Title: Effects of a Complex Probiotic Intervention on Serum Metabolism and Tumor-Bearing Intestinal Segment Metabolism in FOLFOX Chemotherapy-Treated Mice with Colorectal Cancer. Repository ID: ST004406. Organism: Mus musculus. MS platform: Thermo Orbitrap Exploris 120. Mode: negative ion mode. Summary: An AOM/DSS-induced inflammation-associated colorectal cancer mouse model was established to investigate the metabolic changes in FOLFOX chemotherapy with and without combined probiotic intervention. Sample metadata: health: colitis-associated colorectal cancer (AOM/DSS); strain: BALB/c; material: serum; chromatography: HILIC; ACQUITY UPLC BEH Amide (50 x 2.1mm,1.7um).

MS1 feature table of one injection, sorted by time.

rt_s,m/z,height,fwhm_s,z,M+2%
281,283.974,4.2e4,17,-,-
281,105.989,2.9e4,27,-,-
281,274.989,2.8e4,23,-,-
282,824.250,7.6e4,4,2,-
282,1088.649,6.7e4,14,-,-
282,967.466,5.2e4,6,3,-
282,870.818,3.9e4,12,-,-
282,239.016,2.9e4,20,-,-
282,1090.657,2.0e4,12,-,-
283,425.080,4.2e4,18,-,-
283,381.008,2.8e4,41,-,-
283,75.008,2.6e4,42,-,-
283,305.134,2.0e4,31,-,-
284,967.576,7.0e4,9,-,-
284,281.255,2.0e4,6,-,-
284,290.953,3.3e4,13,-,-
284,968.022,3.3e4,21,-,-
285,116.928,1.2e5,15,-,-
285,239.039,1.0e5,41,-,-
285,1089.405,2.0e4,11,-,-
286,88.988,7.7e5,6,-,-
286,154.062,2.9e5,43,-,-
286,870.518,2.2e4,8,-,-
286,368.058,2.1e4,17,-,-
287,236.064,3.2e4,28,-,-
287,1090.904,2.6e4,21,-,-
287,181.014,3.6e4,45,-,-
287,1090.780,2.0e4,16,-,-
288,118.998,3.4e4,30,-,-
288,611.143,2.6e4,16,-,-
288,282.957,2.2e4,13,-,-
288,155.065,2.2e4,39,-,-
288,209.030,2.0e4,34,-,-
289,111.008,1.7e5,27,-,-
289,116.928,1.3e5,5,-,-
289,1088.899,6.8e4,12,-,-
289,205.035,4.5e4,24,-,-
289,968.134,2.9e4,3,-,-
289,295.994,2.2e4,11,-,-
290,967.686,7.1e4,3,-,-
290,213.085,4.4e4,13,-,-
290,216.059,3.7e4,14,-,-
290,871.020,2.6e4,21,-,-
290,191.010,3.2e4,18,-,-
290,298.931,2.1e4,32,-,-
291,293.996,4.8e4,29,-,-
291,270.002,3.4e4,40,-,-
292,88.988,5.3e5,8,-,-
292,294.992,1.8e5,30,-,-
292,131.082,1.3e5,18,-,-
292,415.016,2.0e4,12,-,-
292,385.006,2.0e4,9,-,-
293,116.928,1.3e5,8,-,-
293,255.106,6.7e4,27,-,-
293,87.008,4.2e4,41,-,-
293,305.047,2.3e4,18,-,-
294,967.355,4.6e4,8,-,-
294,173.104,2.7e5,19,1,-
294,178.972,3.1e4,30,-,-
295,328.026,2.5e4,30,-,-
295,229.979,2.3e4,28,-,-
296,103.040,2.3e5,3,-,-
296,356.170,6.1e4,41,-,-
297,96.969,1.4e5,27,-,-
297,398.122,7.5e4,38,1,-
297,145.098,4.2e5,9,1,-
297,307.150,9.2e4,22,-,-
297,278.999,5.2e4,33,-,-
297,320.046,4.1e4,40,-,-
297,258.081,3.2e4,27,-,-
297,313.185,2.7e4,14,-,-
297,265.056,2.4e4,18,-,-
297,337.109,2.1e4,20,-,-
297,341.191,2.0e4,17,-,-
298,278.000,5.1e5,41,-,-
298,101.024,2.2e5,6,-,-
298,355.977,2.0e5,30,1,13
298,279.996,3.7e4,36,-,-
298,78.959,2.6e4,27,-,-
298,293.062,2.2e4,15,-,-
299,230.075,8.9e4,29,-,-
299,348.041,5.5e4,49,-,-
300,247.989,4.0e5,25,-,-
300,330.031,6.9e4,38,-,-
300,249.986,3.1e4,23,-,-
300,385.933,2.7e4,21,-,-
301,325.966,1.3e5,24,1,12
301,373.896,1.0e5,27,-,-
301,319.062,9.1e4,20,-,-
301,433.954,4.5e4,23,-,-
301,248.988,4.2e4,25,-,-
302,313.930,1.7e6,36,-,-
302,141.016,7.2e5,7,-,-
302,133.014,4.8e5,8,-,-
302,88.988,4.5e5,11,-,-
302,103.040,2.5e5,7,-,-
302,237.950,1.5e5,49,-,-
302,295.919,1.4e5,31,-,-
302,227.100,1.1e5,25,1,-
302,237.957,4.5e4,39,-,-
302,220.082,2.5e4,54,-,-
302,296.919,2.4e4,31,-,-
303,469.160,2.3e4,31,-,-
303,374.895,2.1e4,33,-,-
304,403.943,4.6e4,24,1,-
305,236.952,2.5e5,54,-,-
306,307.956,5.6e4,27,-,-
306,103.040,2.3e5,3,-,-
306,116.928,1.5e5,5,-,-
306,234.913,3.1e4,26,-,-
307,314.929,2.9e5,38,-,-
307,166.983,1.3e5,46,-,-
307,174.954,6.9e4,48,-,-
307,174.946,5.1e4,26,-,-
307,171.066,2.7e4,50,-,-
307,254.014,2.6e4,58,-,-
307,156.001,2.2e4,44,-,-
307,385.006,2.2e4,12,-,-
308,236.869,3.9e4,31,-,-
308,316.925,2.3e4,36,-,-
309,227.004,9.1e4,43,-,-
309,469.884,6.7e4,27,1,22
309,244.960,5.2e4,35,-,-
309,314.857,2.4e4,15,-,-
309,334.937,2.2e4,22,-,-
309,141.016,7.2e5,11,-,-
309,232.924,4.0e5,42,-,-
309,133.014,3.9e5,8,-,-
309,103.040,2.4e5,9,1,-
309,173.957,1.0e5,49,1,-
309,240.870,9.9e4,30,-,-
309,154.947,8.3e4,49,-,-
309,238.869,7.2e4,26,-,-
309,237.870,6.6e4,21,-,-
309,234.921,4.5e4,31,-,-
309,84.951,3.4e4,22,-,-
309,293.890,3.3e4,23,-,-
309,348.934,2.7e4,30,-,-
310,172.957,9.5e5,50,-,-
310,391.907,4.6e5,30,1,15
310,88.988,4.4e5,7,-,-
310,116.928,1.8e5,8,-,-
310,315.926,1.7e5,37,-,-
310,232.978,1.4e5,38,-,-
310,208.934,1.3e5,41,-,-
310,196.903,1.2e5,50,-,-
310,82.954,8.6e4,22,-,-
310,234.871,6.3e4,23,-,-
310,233.923,6.2e4,43,-,-
310,126.905,5.0e4,48,-,-
310,310.854,3.9e4,20,-,-
310,304.927,3.6e4,25,-,-
310,178.983,3.5e4,53,-,-
310,306.856,3.5e4,16,-,-
310,292.945,3.1e4,35,-,-
310,288.909,3.0e4,20,-,-
310,318.847,2.6e4,16,-,-
310,311.855,2.3e4,19,-,-
310,414.873,2.0e4,20,-,-
311,195.905,3.7e5,50,-,-
311,192.911,1.2e5,53,-,-
311,372.970,9.5e4,16,1,-
311,210.931,5.9e4,35,-,-
311,312.855,5.2e4,20,-,-
311,284.919,5.0e4,18,-,-
311,286.910,4.6e4,29,-,-
311,309.855,4.5e4,15,-,-
311,242.872,4.2e4,17,-,-
311,371.973,2.4e4,13,-,-
311,316.846,2.2e4,20,-,-
311,450.947,2.1e4,13,-,-
311,308.854,2.1e4,19,-,-
312,444.903,6.6e4,19,1,-
312,370.867,4.8e4,21,1,-
312,467.140,2.2e4,31,-,-
312,350.860,1.9e5,35,1,17
312,340.930,1.1e5,12,-,-
312,310.901,1.0e5,29,1,16
312,334.896,4.1e4,22,-,-
312,239.870,3.9e4,28,-,-
312,388.831,3.7e4,18,-,-
312,389.832,2.1e4,20,-,-
313,292.890,1.5e5,31,-,-
313,390.832,4.4e4,18,-,-
313,256.919,4.1e4,40,-,-
313,196.909,3.1e4,13,-,-
313,396.864,2.6e4,14,-,-
313,341.929,2.0e4,9,-,-
314,335.901,4.5e4,35,-,-
314,384.833,2.5e4,14,-,-
315,256.960,4.0e4,61,-,-
315,294.887,2.0e4,24,-,-
316,146.965,8.2e5,9,-,-
316,428.837,4.8e4,29,-,-
316,254.960,3.7e4,59,-,-
316,387.832,3.2e4,16,-,-
316,360.932,2.5e4,48,-,-
319,82.954,5.0e4,5,-,-
320,146.965,6.9e5,5,-,-
321,88.988,1.1e5,12,-,-
323,82.954,4.5e4,7,-,-
324,344.957,2.1e4,22,-,-
326,522.884,2.2e4,28,-,-
328,538.860,3.1e4,30,1,-
328,254.881,2.8e4,37,-,-
329,516.877,2.3e4,31,-,-
329,417.904,2.2e4,32,-,-
330,94.980,1.3e5,12,-,-
330,418.902,7.3e4,36,1,-
330,252.883,3.0e4,29,-,-
331,500.903,2.0e4,24,-,-
332,270.888,5.7e4,44,-,-
334,141.016,3.8e5,17,-,-
337,272.882,1.0e6,46,-,-
337,273.882,2.1e5,46,-,-
337,274.879,9.6e4,46,-,-
337,440.884,2.3e4,32,-,-
338,434.874,3.7e4,34,-,-
